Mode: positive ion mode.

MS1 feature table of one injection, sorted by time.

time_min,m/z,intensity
0.31,366.960,1.7e4
0.31,362.268,1.5e4
0.31,381.250,1.4e4
0.31,350.185,1.4e4
0.31,382.441,1.3e4
0.31,356.388,1.3e4
0.32,355.321,2.2e4
0.32,390.262,1.9e4
0.32,359.292,1.9e4
0.32,389.016,1.9e4
0.32,378.274,1.8e4
0.32,375.347,1.6e4
0.32,385.376,1.1e4
0.33,357.239,4.3e4
0.33,369.461,3.7e4
0.33,360.191,3.3e4
0.33,386.378,3.3e4
0.33,395.331,2.7e4
0.33,387.327,2.5e4
0.33,378.978,2.3e4
0.33,353.114,2.3e4
0.33,394.369,2.2e4
0.33,359.019,2.1e4
0.33,352.308,1.9e4
0.33,358.296,1.7e4
0.33,353.002,1.6e4
0.33,385.258,1.4e4
0.34,355.341,4.8e4
0.34,353.305,4.6e4
0.34,387.242,3.8e4
0.34,351.215,2.9e4
0.34,351.306,2.8e4
0.34,358.244,2.6e4
0.34,364.951,2.6e4
0.34,399.241,2.4e4
0.34,381.197,2.2e4
0.34,395.388,2.1e4
0.34,358.406,1.9e4
0.34,357.289,1.8e4
0.34,372.286,1.8e4
